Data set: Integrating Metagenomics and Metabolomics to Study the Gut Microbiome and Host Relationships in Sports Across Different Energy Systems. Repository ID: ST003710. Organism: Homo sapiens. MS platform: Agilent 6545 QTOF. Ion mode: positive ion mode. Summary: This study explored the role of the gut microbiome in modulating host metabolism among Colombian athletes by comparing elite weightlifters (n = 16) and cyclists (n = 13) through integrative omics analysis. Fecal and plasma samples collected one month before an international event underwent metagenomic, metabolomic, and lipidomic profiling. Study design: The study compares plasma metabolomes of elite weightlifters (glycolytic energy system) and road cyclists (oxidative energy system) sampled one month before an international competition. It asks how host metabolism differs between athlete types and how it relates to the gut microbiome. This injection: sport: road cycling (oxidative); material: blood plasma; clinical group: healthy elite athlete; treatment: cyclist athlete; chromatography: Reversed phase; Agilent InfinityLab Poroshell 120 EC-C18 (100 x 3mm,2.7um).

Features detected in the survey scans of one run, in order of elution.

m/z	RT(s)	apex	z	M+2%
282.280	953	3.5e3	-	-
408.336	953	3.4e3	-	-
212.202	953	3.2e3	-	-
791.630	953	2.5e3	-	-
69.070	953	2.4e3	-	-
296.295	953	2.3e3	-	-
748.578	953	2.2e3	-	-
719.539	953	2.0e3	-	-
609.471	953	1.9e3	-	-
862.631	953	1.8e3	-	-
823.528	954	6.0e3	-	-
360.324	954	5.7e3	-	-
849.558	954	4.3e3	-	-
391.356	954	4.2e3	-	-
71.086	954	3.6e3	-	-
97.101	954	3.0e3	-	-
100.076	954	3.0e3	-	-
119.085	954	2.1e3	-	-
85.102	954	1.8e3	-	-
999.290	954	1.8e3	-	-
849.653	954	1.8e3	-	-
878.701	954	1.6e3	-	-
519.405	955	7.3e3	-	-
354.195	955	7.1e3	-	-
833.646	955	6.2e3	-	-
395.221	955	6.0e3	-	-
835.662	955	5.9e3	1	-
742.537	955	5.4e3	1	-
814.572	955	4.7e3	1	-
753.586	955	4.5e3	-	-
816.626	955	4.0e3	1	-
463.379	955	3.8e3	-	-
824.615	955	3.6e3	-	-
765.561	955	3.5e3	-	-
559.398	955	3.4e3	-	-
844.621	955	3.4e3	1	-
441.299	955	3.3e3	-	-
503.375	955	3.0e3	-	-
517.388	955	2.8e3	-	-
755.575	955	2.6e3	-	-
613.446	955	2.6e3	-	-
535.399	955	2.3e3	-	-
611.489	955	2.3e3	-	-
633.470	955	2.3e3	-	-
403.358	955	2.2e3	-	-
768.699	955	2.1e3	-	-
899.495	955	2.1e3	-	-
721.593	955	2.0e3	-	-
846.633	955	1.9e3	-	-
766.679	955	1.8e3	-	-
608.486	955	1.8e3	-	-
872.552	955	1.7e3	-	-
565.406	956	6.2e3	1	-
822.484	956	4.0e3	-	-
824.649	956	3.6e3	-	-
829.685	956	3.3e3	1	-
268.264	956	3.3e3	-	-
802.670	956	2.9e3	1	-
755.604	956	2.2e3	-	-
789.671	957	5.0e3	1	-
254.249	957	4.0e3	-	-
142.123	957	3.8e3	-	-
226.217	957	3.8e3	-	-
303.305	957	3.8e3	-	-
184.170	957	3.8e3	-	-
740.522	957	3.7e3	-	-
170.154	957	3.7e3	-	-
240.233	957	3.1e3	-	-
719.580	957	2.9e3	-	-
135.117	957	2.8e3	-	-
121.028	957	2.7e3	-	-
156.138	957	2.7e3	-	-
111.117	957	2.4e3	-	-
628.376	957	1.9e3	-	-
83.086	957	1.8e3	-	-
550.630	958	3.4e3	-	-
501.395	958	2.1e3	-	-
408.370	958	1.8e3	-	-
391.343	959	3.1e3	-	-
757.667	959	2.2e3	-	-
399.251	959	1.8e3	-	-
557.457	960	4.8e3	-	-
299.259	960	4.4e3	-	-
107.086	960	3.2e3	-	-
123.117	960	2.8e3	-	-
802.627	960	2.6e3	-	-
541.450	960	1.9e3	-	-
733.672	960	1.8e3	-	-
277.216	961	1.8e3	-	-
402.359	961	1.7e3	-	-
852.269	961	1.6e3	-	-
803.493	961	1.5e3	-	-
537.415	962	3.3e3	-	-
854.584	962	2.8e3	-	-
751.548	962	2.4e3	-	-
865.526	962	1.5e3	-	-
135.044	963	1.9e3	-	-
741.606	963	1.8e3	-	-
612.558	963	5.7e3	-	-
700.522	963	4.5e3	-	-
591.430	963	2.5e3	-	-
816.694	963	2.0e3	-	-
284.295	964	6.9e3	-	-
773.650	964	4.0e3	-	-
742.630	964	2.3e3	-	-
283.264	964	2.3e3	-	-
802.584	964	2.1e3	-	-
719.538	964	2.0e3	-	-
886.518	964	1.7e3	-	-
749.535	964	1.7e3	-	-
281.052	964	1.5e3	-	-
747.608	965	5.9e3	-	-
614.599	965	4.7e3	-	-
433.369	965	3.7e3	-	-
862.505	965	2.4e3	-	-
872.551	965	2.3e3	-	-
848.604	965	2.3e3	-	-
756.658	965	1.8e3	-	-
523.437	966	7.0e3	-	-
798.632	966	6.6e3	-	-
821.623	966	5.2e3	-	-
750.544	966	4.7e3	-	-
805.618	966	4.0e3	-	-
477.394	966	3.8e3	-	-
753.576	966	3.6e3	-	-
740.559	966	3.2e3	-	-
551.467	966	3.2e3	-	-
533.457	966	3.1e3	-	-
597.511	966	2.6e3	-	-
842.605	966	2.0e3	-	-
840.638	966	2.0e3	-	-
850.667	966	1.9e3	-	-
609.473	966	1.9e3	-	-
848.555	967	8.1e3	-	-
752.522	967	7.7e3	1	-
814.572	967	6.7e3	1	-
857.588	967	5.9e3	-	-
858.600	967	5.8e3	1	-
615.460	967	5.5e3	-	-
828.683	967	5.4e3	-	-
656.495	967	4.2e3	-	-
610.505	967	3.9e3	-	-
803.536	967	3.6e3	-	-
855.579	967	3.4e3	-	-
778.574	967	3.1e3	-	-
816.636	967	3.1e3	-	-
341.179	967	3.1e3	-	-
613.445	967	2.9e3	-	-
391.355	967	2.7e3	-	-
800.580	967	2.4e3	-	-
265.253	967	2.4e3	-	-
830.694	967	2.4e3	-	-
749.552	967	2.3e3	-	-
738.545	967	2.3e3	-	-
739.548	967	2.1e3	-	-
562.493	967	2.1e3	-	-
920.467	967	1.9e3	-	-
846.639	967	1.7e3	-	-
805.663	967	1.6e3	-	-
849.274	968	6.0e3	-	-
447.346	968	3.9e3	-	-
754.571	968	3.7e3	-	-
850.565	968	3.7e3	-	-
419.351	968	2.9e3	-	-
741.558	968	2.8e3	-	-
823.602	968	2.7e3	-	-
770.511	968	2.5e3	-	-
77.941	968	2.4e3	-	-
776.609	968	2.2e3	-	-
463.378	968	2.1e3	-	-
779.603	968	2.1e3	-	-
580.503	968	1.9e3	-	-
837.677	968	1.7e3	-	-
304.333	968	1.5e3	-	-
933.511	968	1.4e3	-	-
407.351	969	4.2e3	-	-
496.412	969	2.0e3	-	-
184.111	969	1.8e3	-	-
612.510	969	1.5e3	-	-
405.373	970	6.2e3	1	-
612.469	970	4.8e3	-	-
677.559	970	2.6e3	-	-
800.614	971	4.0e3	-	-
423.384	971	2.1e3	-	-
119.086	971	1.7e3	-	-
826.561	972	2.2e3	-	-
726.610	972	2.1e3	-	-
57.935	972	1.9e3	-	-
608.479	972	1.6e3	-	-
558.472	974	6.4e3	-	-
568.444	974	5.9e3	-	-
299.259	974	5.3e3	-	-
263.238	974	4.1e3	-	-
253.253	974	3.4e3	-	-
748.612	974	2.7e3	-	-
777.579	974	2.2e3	-	-
755.582	974	1.8e3	-	-
623.453	975	4.0e3	2	-
420.320	975	3.2e3	-	-
279.093	975	2.4e3	-	-
898.610	975	2.0e3	-	-
740.568	975	2.0e3	-	-
541.448	975	1.6e3	-	-
159.065	976	7.3e3	-	-
590.452	976	6.6e3	-	-
441.321	976	4.2e3	-	-
746.653	976	2.4e3	-	-
533.457	976	2.3e3	-	-
62.930	976	1.6e3	-	-
495.405	977	6.0e3	-	-
309.279	977	5.0e3	-	-
522.425	977	2.1e3	-	-
626.571	977	1.9e3	-	-
524.417	978	5.4e3	-	-
775.603	978	5.0e3	-	-
407.352	978	3.5e3	-	-
524.441	978	3.2e3	-	-
774.654	978	3.0e3	-	-
177.113	978	2.1e3	-	-
754.592	978	1.9e3	-	-
726.622	978	1.8e3	-	-
803.671	978	1.6e3	-	-
815.691	979	4.1e3	-	-
690.562	979	2.0e3	-	-
284.296	980	6.5e3	-	-
372.101	980	1.5e3	-	-
452.395	981	3.6e3	-	-
197.190	981	3.5e3	-	-
800.671	981	3.5e3	-	-
393.322	981	2.4e3	-	-
825.655	981	2.1e3	-	-
85.101	981	2.1e3	-	-
819.571	981	2.0e3	-	-
848.619	981	1.7e3	-	-
480.391	982	5.8e3	1	-
642.630	982	5.7e3	-	-
826.630	982	1.9e3	-	-
817.623	982	1.7e3	-	-
369.429	982	1.7e3	-	-
610.185	982	1.6e3	-	-
1096.794	983	3.3e3	-	-
848.593	983	2.4e3	-	-
117.091	983	1.6e3	-	-
551.466	983	1.5e3	-	-
567.462	984	2.6e3	-	-
458.348	984	2.4e3	-	-
568.456	984	1.5e3	-	-
822.634	985	6.9e3	-	-
723.509	985	3.1e3	-	-
742.622	985	3.0e3	-	-
790.663	985	2.6e3	-	-
854.627	985	2.4e3	-	-
840.514	985	1.9e3	-	-
849.649	985	1.7e3	-	-
666.640	986	4.5e3	1	-
1052.767	986	3.9e3	-	-
298.367	986	3.0e3	-	-
757.589	986	2.9e3	-	-
526.887	986	2.7e3	-	-
743.618	986	2.6e3	-	-
85.941	986	2.1e3	-	-
950.475	986	1.5e3	-	-
862.630	986	1.4e3	-	-
436.364	987	5.8e3	1	-
748.579	987	2.8e3	-	-
372.294	987	2.7e3	-	-
748.600	987	2.3e3	-	-
402.358	987	2.1e3	-	-
1058.295	987	1.8e3	-	-
755.579	987	1.5e3	-	-
850.270	988	4.8e3	1	68
513.388	989	8.3e3	2	-
523.436	989	6.4e3	1	-
1008.742	989	3.7e3	-	-
504.874	989	2.6e3	-	-
749.531	989	2.2e3	-	-
850.609	989	2.2e3	-	-
566.572	989	1.5e3	-	-
495.405	990	6.0e3	-	-
319.300	990	3.9e3	-	-
823.509	990	2.5e3	-	-
719.575	990	2.1e3	-	-
556.443	990	1.6e3	-	-
712.556	990	1.6e3	-	-
338.378	991	4.8e3	-	-
631.436	991	4.3e3	1	-
517.387	991	4.1e3	-	-
441.298	991	4.1e3	-	-
613.444	991	3.4e3	-	-
743.610	991	3.2e3	-	-
407.334	991	3.1e3	-	-
830.614	991	2.9e3	-	-
610.547	991	2.6e3	-	-
543.402	991	2.4e3	-	-
613.503	991	2.3e3	-	-
150.027	991	2.2e3	-	-
826.595	991	2.0e3	-	-
558.460	991	1.8e3	-	-
97.101	991	1.8e3	-	-
889.805	991	1.8e3	-	-
496.421	992	7.0e3	-	-
549.452	992	5.8e3	1	-
547.520	992	5.5e3	-	-
589.445	992	4.8e3	-	-
633.470	992	4.8e3	-	-
491.375	992	4.5e3	-	-
964.714	992	3.9e3	1	-
123.117	992	3.4e3	-	-
85.101	992	2.7e3	-	-
826.568	992	2.5e3	-	-
629.519	992	2.4e3	-	-
107.085	992	2.3e3	-	-
805.601	992	2.3e3	-	-
277.217	992	2.2e3	-	-
992.744	992	1.9e3	-	-
399.251	992	1.6e3	-	-
463.378	992	1.4e3	-	-
503.378	992	1.4e3	-	-
747.573	993	5.7e3	-	-
591.430	993	3.0e3	-	-
753.566	993	2.8e3	-	-
445.367	993	2.3e3	-	-
587.429	993	2.1e3	-	-
133.101	993	2.0e3	-	-
850.663	993	1.9e3	-	-
682.510	993	1.7e3	-	-
768.498	993	1.6e3	-	-
801.587	993	1.5e3	-	-
920.691	994	4.6e3	-	-
824.617	994	2.8e3	-	-
726.622	994	2.2e3	-	-
431.352	994	2.1e3	-	-
69.070	994	1.5e3	-	-
521.421	995	6.3e3	1	-
505.426	995	4.3e3	-	-
848.601	995	1.8e3	-	-
822.754	995	1.6e3	-	-
562.493	995	1.6e3	-	-
295.227	996	8.1e3	-	-
748.530	996	3.6e3	-	-
391.357	996	3.5e3	-	-
774.652	996	2.8e3	-	-
405.373	996	2.3e3	-	-
740.558	996	2.2e3	-	-
212.238	996	1.8e3	-	-
223.064	997	6.1e3	-	-
553.390	997	3.9e3	-	-
304.228	997	3.5e3	-	-
210.185	997	3.4e3	-	-
724.528	997	2.6e3	-	-
177.112	997	2.2e3	-	-
830.692	997	1.7e3	-	-
876.664	998	6.4e3	1	-
686.203	998	6.2e3	-	-
751.571	998	5.4e3	-	-
734.604	998	2.6e3	-	-
870.652	998	2.4e3	-	-
929.481	998	2.2e3	1	-
80.939	998	1.5e3	-	-
752.561	999	4.5e3	-	-
531.440	999	3.7e3	1	-
720.590	999	3.1e3	-	-
675.509	999	1.9e3	-	-
825.615	999	1.7e3	-	-
425.306	1000	7.2e3	-	-
628.514	1000	4.1e3	-	-
823.639	1000	4.0e3	-	-
636.594	1000	3.3e3	-	-
827.630	1000	2.5e3	-	-
576.499	1000	2.0e3	-	-
540.448	1001	5.5e3	1	-
425.364	1001	5.1e3	-	-
764.595	1001	3.9e3	-	-
155.070	1001	3.1e3	-	-
823.599	1001	1.8e3	-	-
904.478	1001	1.7e3	-	-
284.332	1002	6.1e3	-	-
397.369	1002	4.2e3	-	-
692.620	1002	3.5e3	-	-
522.426	1002	2.3e3	-	-
437.361	1003	5.8e3	-	-
826.623	1003	3.4e3	-	-
753.579	1003	2.7e3	-	-
824.608	1003	2.6e3	-	-
503.408	1003	2.2e3	-	-
628.376	1003	2.1e3	-	-
545.406	1003	2.0e3	-	-
773.654	1004	3.3e3	-	-
749.545	1004	2.3e3	-	-
81.070	1004	2.3e3	-	-
793.659	1004	2.0e3	-	-
281.212	1004	1.8e3	-	-
674.505	1005	3.9e3	-	-
565.568	1005	3.5e3	-	-
924.272	1005	2.8e3	1	86
823.513	1005	2.2e3	-	-
728.522	1005	1.5e3	-	-
825.648	1005	1.5e3	-	-
836.672	1006	2.7e3	-	-
742.646	1006	2.1e3	-	-
